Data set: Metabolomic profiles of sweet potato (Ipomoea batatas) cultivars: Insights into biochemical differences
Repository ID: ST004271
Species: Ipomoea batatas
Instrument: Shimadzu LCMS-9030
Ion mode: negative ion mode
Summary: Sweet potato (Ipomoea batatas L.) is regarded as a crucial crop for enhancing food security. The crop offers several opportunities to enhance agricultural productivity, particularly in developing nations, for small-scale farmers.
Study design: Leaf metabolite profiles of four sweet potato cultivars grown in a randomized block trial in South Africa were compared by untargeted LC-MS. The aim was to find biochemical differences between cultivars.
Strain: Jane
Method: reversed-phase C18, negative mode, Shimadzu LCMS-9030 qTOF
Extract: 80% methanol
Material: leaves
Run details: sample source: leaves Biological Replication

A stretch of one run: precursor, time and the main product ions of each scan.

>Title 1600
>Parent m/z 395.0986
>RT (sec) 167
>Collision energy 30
- 179.039 100

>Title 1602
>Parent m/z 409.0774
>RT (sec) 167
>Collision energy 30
- 179.034 82
- 201.017 100

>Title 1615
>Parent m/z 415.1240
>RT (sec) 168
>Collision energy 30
- 131.743 26
- 161.027 100

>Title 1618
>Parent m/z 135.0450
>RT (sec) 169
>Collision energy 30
- 119.121 100

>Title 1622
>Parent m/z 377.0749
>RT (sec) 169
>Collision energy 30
- 135.045 57
- 179.035 100

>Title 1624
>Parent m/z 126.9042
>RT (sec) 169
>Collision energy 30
- 126.907 100

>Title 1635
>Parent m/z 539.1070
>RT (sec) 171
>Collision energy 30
- 228.251 22
- 241.002 100
- 539.106 99

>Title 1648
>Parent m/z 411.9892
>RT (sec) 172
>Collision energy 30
- 168.165 26
- 323.002 65
- 324.009 100
- 367.999 27

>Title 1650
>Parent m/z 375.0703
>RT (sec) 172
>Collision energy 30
- 201.014 100

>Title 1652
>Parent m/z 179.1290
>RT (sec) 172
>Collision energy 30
- 106.042 6
- 107.050 10
- 108.021 5
- 109.029 3
- 117.034 8
- 133.030 3
- 134.037 91
- 135.045 100

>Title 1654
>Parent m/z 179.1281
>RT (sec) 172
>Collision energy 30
- 106.042 4
- 107.050 14
- 117.034 7
- 133.030 4
- 134.037 90
- 135.045 100

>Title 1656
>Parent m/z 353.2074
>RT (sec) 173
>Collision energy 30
- 127.040 3
- 135.045 14
- 173.044 8
- 179.035 5
- 191.056 100

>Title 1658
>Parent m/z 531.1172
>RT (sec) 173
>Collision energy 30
- 109.030 48
- 147.045 100
- 159.052 45
- 269.081 59
- 295.063 79
- 339.051 47

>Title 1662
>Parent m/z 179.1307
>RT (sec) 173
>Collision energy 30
- 106.042 6
- 107.050 12
- 108.021 4
- 109.028 3
- 117.034 7
- 134.037 88
- 135.045 100
- 135.116 3

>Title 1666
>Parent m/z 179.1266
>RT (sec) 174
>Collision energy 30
- 106.042 6
- 107.050 11
- 108.022 4
- 109.029 4
- 117.034 7
- 134.037 97
- 135.045 100

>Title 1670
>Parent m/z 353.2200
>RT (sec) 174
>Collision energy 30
- 127.040 4
- 135.044 12
- 173.045 8
- 179.035 4
- 191.056 100

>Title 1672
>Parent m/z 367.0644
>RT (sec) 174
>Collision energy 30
- 149.021 4
- 161.042 9
- 279.049 7
- 279.084 100
- 323.074 38
- 367.065 21

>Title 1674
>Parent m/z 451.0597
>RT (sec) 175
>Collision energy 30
- 135.043 9
- 191.055 100

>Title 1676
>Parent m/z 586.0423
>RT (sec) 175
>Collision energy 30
- 233.964 26
- 250.962 34
- 291.966 77
- 292.976 30
- 393.980 100
- 411.988 55
- 412.994 32
- 424.007 61
- 540.048 13

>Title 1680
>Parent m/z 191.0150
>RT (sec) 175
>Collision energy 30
- 108.021 46
- 109.028 100

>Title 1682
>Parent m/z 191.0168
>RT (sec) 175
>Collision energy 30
- 109.030 100

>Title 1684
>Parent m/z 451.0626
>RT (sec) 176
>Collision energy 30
- 135.046 8
- 191.055 100

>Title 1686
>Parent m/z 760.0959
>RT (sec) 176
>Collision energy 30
- 407.009 87
- 408.012 67
- 553.066 69
- 598.067 100
- 760.092 69

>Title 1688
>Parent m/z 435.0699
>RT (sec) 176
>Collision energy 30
- 135.045 7
- 173.048 23
- 191.055 100

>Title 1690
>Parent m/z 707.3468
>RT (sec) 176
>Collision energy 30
- 173.045 27
- 179.035 17
- 191.056 100
- 353.088 52

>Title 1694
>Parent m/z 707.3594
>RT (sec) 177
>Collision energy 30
- 173.045 24
- 179.035 18
- 191.056 100
- 353.088 52

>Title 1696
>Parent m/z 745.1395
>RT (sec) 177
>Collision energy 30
- 191.055 6
- 391.043 100
- 745.134 9

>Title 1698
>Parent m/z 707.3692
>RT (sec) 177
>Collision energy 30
- 173.045 26
- 179.035 20
- 191.056 100
- 353.088 50

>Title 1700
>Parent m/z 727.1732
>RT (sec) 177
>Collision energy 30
- 179.035 7
- 191.056 100
- 353.087 37
- 375.072 19

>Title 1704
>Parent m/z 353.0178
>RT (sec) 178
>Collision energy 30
- 127.040 4
- 135.045 18
- 173.045 11
- 179.035 6
- 191.056 100

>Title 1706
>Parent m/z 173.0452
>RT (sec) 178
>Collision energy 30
- 116.109 100

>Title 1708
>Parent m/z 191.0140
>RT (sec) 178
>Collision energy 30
- 108.021 64
- 109.029 63
- 127.040 100

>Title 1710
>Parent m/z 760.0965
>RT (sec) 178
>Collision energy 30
- 405.997 15
- 407.009 100
- 408.013 48
- 553.066 49
- 598.063 94
- 760.098 54

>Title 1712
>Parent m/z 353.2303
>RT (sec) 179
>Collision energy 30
- 127.040 4
- 135.045 18
- 173.045 11
- 179.035 6
- 191.056 100

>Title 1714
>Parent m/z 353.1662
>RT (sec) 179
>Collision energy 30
- 127.040 4
- 135.045 21
- 173.045 12
- 179.035 6
- 191.056 100

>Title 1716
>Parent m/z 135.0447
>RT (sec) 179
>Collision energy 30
- 134.035 100
- 135.045 76

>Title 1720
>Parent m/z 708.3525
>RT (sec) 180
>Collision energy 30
- 135.045 3
- 173.045 30
- 174.048 7
- 179.035 18
- 180.038 8
- 191.056 100
- 192.059 26
- 353.088 41
- 354.091 37

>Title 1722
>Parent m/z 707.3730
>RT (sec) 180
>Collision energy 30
- 135.045 3
- 173.045 33
- 179.035 21
- 191.056 100
- 353.088 56

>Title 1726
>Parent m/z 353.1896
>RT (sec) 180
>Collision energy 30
- 127.039 4
- 135.045 20
- 173.045 11
- 179.035 7
- 191.056 100

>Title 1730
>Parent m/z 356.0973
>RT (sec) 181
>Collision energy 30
- 135.047 40
- 191.056 47
- 192.059 59
- 193.062 88
- 194.064 100

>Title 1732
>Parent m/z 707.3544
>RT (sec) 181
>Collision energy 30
- 135.045 3
- 173.045 32
- 179.035 22
- 191.056 100
- 353.088 56

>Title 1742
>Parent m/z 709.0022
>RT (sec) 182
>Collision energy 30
- 173.045 35
- 174.048 11
- 175.049 7
- 179.035 24
- 191.056 100
- 192.059 39
- 193.060 21
- 353.087 37
- 354.091 37
- 355.094 32

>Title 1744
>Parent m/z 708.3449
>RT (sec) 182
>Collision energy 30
- 173.045 32
- 174.049 8
- 179.035 21
- 180.039 8
- 191.056 100
- 192.060 30
- 353.088 39
- 354.092 41

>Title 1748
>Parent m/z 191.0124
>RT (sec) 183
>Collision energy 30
- 108.022 86
- 109.029 100
- 127.040 83

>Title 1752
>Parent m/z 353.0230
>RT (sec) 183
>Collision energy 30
- 127.040 4
- 135.045 20
- 173.045 11
- 179.035 7
- 191.056 100

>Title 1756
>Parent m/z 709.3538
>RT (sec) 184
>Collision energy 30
- 173.045 29
- 174.049 11
- 175.049 8
- 179.034 16
- 191.056 100
- 192.059 40
- 193.060 24
- 353.088 26
- 354.091 29
- 355.093 32

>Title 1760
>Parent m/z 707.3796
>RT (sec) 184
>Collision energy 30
- 135.045 4
- 173.045 29
- 179.035 21
- 191.056 100
- 353.088 55

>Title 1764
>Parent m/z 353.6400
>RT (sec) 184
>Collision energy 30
- 127.040 3
- 135.045 20
- 136.048 15
- 173.045 10
- 174.049 8
- 179.035 5
- 180.039 6
- 191.056 100
- 191.141 4
- 192.060 72

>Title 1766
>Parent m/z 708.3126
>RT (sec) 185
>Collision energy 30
- 173.045 31
- 174.049 8
- 179.035 18
- 180.038 6
- 191.056 100
- 192.059 30
- 353.088 35
- 354.092 36

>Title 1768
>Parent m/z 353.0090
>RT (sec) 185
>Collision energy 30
- 127.040 4
- 135.045 20
- 173.045 12
- 179.035 6
- 191.056 100

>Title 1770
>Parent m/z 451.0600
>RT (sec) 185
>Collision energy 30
- 173.045 11
- 179.034 9
- 191.056 100

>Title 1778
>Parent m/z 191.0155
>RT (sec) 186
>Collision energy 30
- 108.022 100
- 109.029 94
- 127.040 37

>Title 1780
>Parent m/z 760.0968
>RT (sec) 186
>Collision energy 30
- 275.969 16
- 346.017 19
- 362.010 24
- 364.025 14
- 406.001 20
- 407.007 100
- 408.016 75
- 553.064 53
- 598.062 96
- 760.096 80

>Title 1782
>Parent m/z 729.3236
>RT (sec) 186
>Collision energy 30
- 191.056 4
- 375.070 100

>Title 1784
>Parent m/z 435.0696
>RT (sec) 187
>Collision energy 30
- 135.045 5
- 173.046 10
- 191.056 100
- 359.432 4

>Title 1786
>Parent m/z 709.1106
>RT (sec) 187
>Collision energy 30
- 173.045 31
- 174.048 10
- 179.035 19
- 180.039 7
- 191.056 100
- 192.060 31
- 193.061 23
- 353.088 27
- 354.091 30
- 355.094 28

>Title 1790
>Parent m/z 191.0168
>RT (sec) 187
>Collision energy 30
- 108.021 72
- 109.029 100
- 127.039 25

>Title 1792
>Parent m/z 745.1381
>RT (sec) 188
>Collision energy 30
- 191.054 12
- 375.072 5
- 391.044 100
- 745.136 7

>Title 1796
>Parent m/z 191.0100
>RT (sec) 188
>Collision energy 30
- 108.021 79
- 109.030 100
- 111.044 26

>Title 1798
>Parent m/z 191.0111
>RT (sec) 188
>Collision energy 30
- 108.022 82
- 109.029 100
- 111.044 47
- 127.038 31

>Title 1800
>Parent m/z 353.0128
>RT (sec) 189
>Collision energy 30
- 127.040 4
- 135.045 22
- 173.045 12
- 179.035 7
- 191.056 100

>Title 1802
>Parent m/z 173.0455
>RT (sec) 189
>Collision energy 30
- 106.308 100

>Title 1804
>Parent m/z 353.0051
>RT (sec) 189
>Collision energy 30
- 127.040 4
- 135.045 23
- 173.045 13
- 179.035 7
- 191.056 100

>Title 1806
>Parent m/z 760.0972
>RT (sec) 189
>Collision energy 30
- 362.011 18
- 407.008 100
- 408.016 50
- 425.024 11
- 436.032 11
- 466.013 15
- 552.061 15
- 553.067 40
- 598.064 100
- 760.095 56

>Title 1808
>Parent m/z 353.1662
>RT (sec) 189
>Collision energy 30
- 127.040 4
- 135.045 23
- 173.045 13
- 179.035 7
- 191.056 100

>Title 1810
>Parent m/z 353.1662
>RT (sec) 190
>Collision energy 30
- 127.040 4
- 135.045 24
- 173.045 13
- 179.035 7
- 191.056 100

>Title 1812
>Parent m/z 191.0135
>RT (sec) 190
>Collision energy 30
- 108.021 35
- 109.029 100
- 111.045 16
- 127.039 24

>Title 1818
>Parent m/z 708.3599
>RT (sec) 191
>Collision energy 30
- 135.045 4
- 173.045 38
- 174.049 10
- 179.035 24
- 180.038 9
- 191.056 100
- 192.059 29
- 353.088 38
- 354.091 40

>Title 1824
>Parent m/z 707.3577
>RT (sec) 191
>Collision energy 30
- 135.045 4
- 173.045 37
- 179.035 26
- 191.056 100
- 353.088 60

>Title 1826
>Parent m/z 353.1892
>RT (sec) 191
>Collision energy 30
- 127.039 4
- 135.045 26
- 173.045 14
- 179.035 9
- 191.056 100

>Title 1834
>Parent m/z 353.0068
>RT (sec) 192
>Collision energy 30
- 127.040 4
- 135.045 27
- 173.045 15
- 179.035 8
- 191.056 100

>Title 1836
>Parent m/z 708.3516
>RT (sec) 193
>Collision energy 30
- 135.044 4
- 173.045 39
- 174.049 12
- 179.035 24
- 180.038 9
- 191.056 100
- 192.059 31
- 353.088 47
- 354.091 45

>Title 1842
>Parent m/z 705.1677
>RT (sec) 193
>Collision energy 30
- 133.029 15
- 173.045 100
- 177.020 34
- 179.037 14
- 191.056 47
- 215.058 38
- 307.083 9
- 339.052 15
- 351.074 92
- 353.089 20

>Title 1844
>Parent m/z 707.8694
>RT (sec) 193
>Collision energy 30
- 135.045 3
- 173.045 45
- 174.049 10
- 179.035 26
- 180.038 10
- 191.056 100
- 192.059 29
- 353.088 51
- 354.091 48

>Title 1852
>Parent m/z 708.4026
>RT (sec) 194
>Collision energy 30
- 135.045 5
- 173.045 38
- 174.049 11
- 179.035 25
- 180.038 10
- 191.056 100
- 192.059 29
- 353.088 38
- 354.092 37

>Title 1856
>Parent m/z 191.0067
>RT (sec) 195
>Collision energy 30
- 108.022 41
- 109.028 100

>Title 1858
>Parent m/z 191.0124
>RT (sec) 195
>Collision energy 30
- 108.021 89
- 109.029 98
- 111.044 100
- 127.040 75

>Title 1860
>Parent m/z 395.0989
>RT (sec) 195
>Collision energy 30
- 173.046 100

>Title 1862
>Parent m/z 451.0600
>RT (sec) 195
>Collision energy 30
- 173.046 12
- 179.034 9
- 191.056 100

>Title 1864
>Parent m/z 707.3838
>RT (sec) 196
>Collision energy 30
- 135.045 4
- 173.045 40
- 179.035 28
- 191.056 100
- 353.088 65
- 353.203 3

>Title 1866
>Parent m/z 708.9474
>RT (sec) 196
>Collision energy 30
- 173.045 43
- 174.049 16
- 179.034 30
- 180.038 13
- 191.056 100
- 192.059 35
- 193.061 20
- 353.087 41
- 354.091 40
- 355.093 41

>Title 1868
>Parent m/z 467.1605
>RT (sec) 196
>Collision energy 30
- 467.159 100

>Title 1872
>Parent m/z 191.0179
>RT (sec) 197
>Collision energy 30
- 109.029 100
- 127.040 50

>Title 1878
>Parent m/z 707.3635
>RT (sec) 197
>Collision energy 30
- 135.045 5
- 173.045 42
- 179.035 27
- 191.056 100
- 353.088 66

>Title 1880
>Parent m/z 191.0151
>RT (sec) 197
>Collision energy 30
- 109.030 100
- 127.039 71

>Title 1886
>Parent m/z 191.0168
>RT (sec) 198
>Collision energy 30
- 109.029 100

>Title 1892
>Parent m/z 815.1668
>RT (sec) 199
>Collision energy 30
- 375.072 11
- 417.081 100
- 461.073 7

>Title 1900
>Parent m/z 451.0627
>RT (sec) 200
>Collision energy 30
- 135.042 8
- 173.046 7
- 179.036 8
- 191.056 100

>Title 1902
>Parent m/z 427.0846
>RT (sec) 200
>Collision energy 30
- 135.044 25
- 161.024 100
- 179.035 30
- 203.035 39
- 209.028 57

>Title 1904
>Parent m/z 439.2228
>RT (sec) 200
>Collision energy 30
- 135.045 21
- 137.024 4
- 155.034 5
- 161.024 6
- 173.045 100
- 173.125 5
- 179.035 23
- 191.056 27
- 233.067 18

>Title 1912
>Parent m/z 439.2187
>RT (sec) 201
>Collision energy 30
- 135.045 21
- 137.024 4
- 155.035 6
- 161.024 6
- 173.045 100
- 179.035 25
- 191.056 25
- 233.066 14

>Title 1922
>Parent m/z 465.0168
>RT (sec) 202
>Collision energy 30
- 173.047 7
- 191.056 100
- 192.997 40
- 385.059 8

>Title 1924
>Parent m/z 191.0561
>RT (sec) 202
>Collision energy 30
- 191.054 100

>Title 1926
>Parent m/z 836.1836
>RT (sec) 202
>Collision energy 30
- 327.032 31
- 371.023 100
- 563.088 39
- 644.118 20
- 836.182 31

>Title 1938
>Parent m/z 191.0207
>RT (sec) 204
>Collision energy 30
- 127.037 100

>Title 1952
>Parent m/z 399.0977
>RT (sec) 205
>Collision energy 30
- 135.044 81
- 176.011 100
- 179.034 44
- 191.034 55
- 191.056 100
- 300.927 10

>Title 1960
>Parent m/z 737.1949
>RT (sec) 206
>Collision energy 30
- 191.056 12
- 339.051 28
- 513.106 100

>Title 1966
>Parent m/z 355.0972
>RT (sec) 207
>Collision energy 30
- 160.016 100
- 175.040 81
- 191.055 69
- 192.059 89
- 193.060 95

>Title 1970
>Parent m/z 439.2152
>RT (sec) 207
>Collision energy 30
- 135.045 12
- 137.025 4
- 155.035 6
- 161.024 5
- 173.045 100
- 179.034 12
- 191.055 30
- 233.067 37

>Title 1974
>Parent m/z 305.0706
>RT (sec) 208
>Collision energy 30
- 225.115 100
